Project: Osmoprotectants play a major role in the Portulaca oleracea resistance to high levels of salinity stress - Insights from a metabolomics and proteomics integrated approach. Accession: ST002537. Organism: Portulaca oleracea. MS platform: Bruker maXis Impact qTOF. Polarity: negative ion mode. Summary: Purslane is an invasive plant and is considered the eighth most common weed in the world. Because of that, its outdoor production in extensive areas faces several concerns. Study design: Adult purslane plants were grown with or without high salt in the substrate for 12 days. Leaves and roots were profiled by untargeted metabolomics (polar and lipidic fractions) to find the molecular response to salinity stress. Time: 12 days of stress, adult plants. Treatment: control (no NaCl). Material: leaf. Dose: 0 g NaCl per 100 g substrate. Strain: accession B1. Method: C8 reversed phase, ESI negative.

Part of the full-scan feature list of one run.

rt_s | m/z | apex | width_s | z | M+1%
1025 | 297.1 | 3.5e3 | 2 | - | -
1026 | 90.9 | 2.2e3 | 2 | - | -
1026 | 330.8 | 1.6e3 | 2 | - | -
1026 | 146.9 | 1.5e3 | 2 | - | -
1026 | 134.9 | 1.3e3 | 5 | - | -
1026 | 182.9 | 1.2e3 | 1 | - | -
1026 | 187.9 | 1.1e3 | 5 | - | -
1026 | 92.9 | 8.6e2 | 2 | - | -
1027 | 340.9 | 7.3e3 | 2 | - | -
1027 | 342.9 | 5.1e3 | 2 | - | -
1027 | 192.9 | 4.7e3 | 2 | - | -
1027 | 194.9 | 1.9e3 | 2 | - | -
1027 | 344.9 | 1.9e3 | 2 | - | -
1027 | 337.9 | 1.2e3 | 1 | - | -
1027 | 189.9 | 1.6e3 | 2 | - | -
1027 | 175.0 | 1.1e3 | 2 | - | -
1027 | 338.9 | 1.5e3 | 3 | - | -
1027 | 235.9 | 8.8e2 | 2 | - | -
1030 | 325.2 | 2.8e3 | 3 | - | -
1032 | 328.8 | 5.3e2 | 2 | - | -
1033 | 170.9 | 1.4e3 | 5 | - | -
1033 | 182.9 | 9.3e2 | 9 | - | -
1033 | 172.9 | 7.2e2 | 5 | - | -
1034 | 146.9 | 2.6e3 | 9 | - | -
1034 | 326.8 | 1.0e3 | 9 | - | -
1035 | 336.9 | 2.1e3 | 7 | - | -
1036 | 102.9 | 1.5e3 | 9 | - | -
1036 | 498.8 | 1.1e3 | 5 | - | -
1036 | 262.9 | 6.7e2 | 3 | - | -
1036 | 317.9 | 6.6e2 | 5 | - | -
1036 | 453.8 | 8.1e2 | 4 | - | -
1036 | 190.9 | 4.8e3 | 11 | - | -
1036 | 207.9 | 1.5e3 | 4 | - | -
1037 | 352.9 | 1.1e3 | 5 | - | -
1037 | 171.9 | 1.0e3 | 8 | - | -
1037 | 235.9 | 1.2e3 | 5 | - | -
1038 | 170.9 | 9.8e2 | 4 | - | -
1038 | 172.9 | 7.4e2 | 4 | - | -
1038 | 207.9 | 1.1e3 | 5 | - | -
1039 | 160.8 | 2.0e3 | 2 | - | -
1039 | 162.8 | 1.7e3 | 3 | - | -
1039 | 197.8 | 1.5e3 | 3 | - | -
1039 | 195.8 | 1.3e3 | 1 | - | -
1039 | 161.9 | 8.5e2 | 2 | - | -
1039 | 297.8 | 5.4e2 | 3 | - | -
1039 | 157.9 | 1.2e3 | 3 | - | -
1041 | 182.9 | 7.1e2 | 3 | - | -
1041 | 225.9 | 7.5e2 | 5 | - | -
1042 | 144.9 | 1.6e3 | 5 | - | -
1042 | 116.9 | 5.7e3 | 5 | 1 | 13
1042 | 115.9 | 1.9e3 | 3 | - | -
1042 | 99.9 | 5.9e2 | 5 | - | -
1046 | 498.8 | 1.7e3 | 18 | - | -
1046 | 103.9 | 1.3e3 | 29 | - | -
1046 | 262.9 | 8.6e2 | 18 | - | -
1046 | 326.8 | 1.4e3 | 16 | - | -
1047 | 87.9 | 6.7e2 | 4 | - | -
1048 | 352.9 | 2.0e3 | 24 | - | -
1048 | 317.9 | 1.0e3 | 12 | - | -
1048 | 336.9 | 3.2e3 | 17 | - | -
1049 | 469.8 | 1.2e3 | 17 | - | -
1050 | 307.9 | 1.7e3 | 30 | - | -
1050 | 171.9 | 9.3e2 | 13 | - | -
1051 | 190.9 | 4.9e3 | 24 | - | -
1052 | 263.9 | 6.3e2 | 3 | - | -
1058 | 453.8 | 6.2e2 | 8 | - | -
1061 | 235.9 | 1.9e3 | 48 | - | -
1063 | 207.0 | 7.2e2 | 3 | - | -
1064 | 113.0 | 7.2e2 | 6 | - | -
1072 | 207.0 | 6.6e2 | 4 | - | -
1076 | 113.0 | 6.6e2 | 3 | - | -
1081 | 103.9 | 5.2e2 | 3 | - | -
1081 | 207.0 | 6.8e2 | 8 | - | -
1087 | 113.0 | 6.8e2 | 3 | - | -
1096 | 207.0 | 6.3e2 | 2 | - | -
1097 | 352.9 | 6.6e2 | 5 | - | -
1105 | 97.0 | 6.8e2 | 3 | - | -
1119 | 146.9 | 5.6e2 | 2 | - | -
1156 | 190.9 | 6.7e2 | 7 | - | -
1183 | 175.0 | 5.1e2 | 2 | - | -
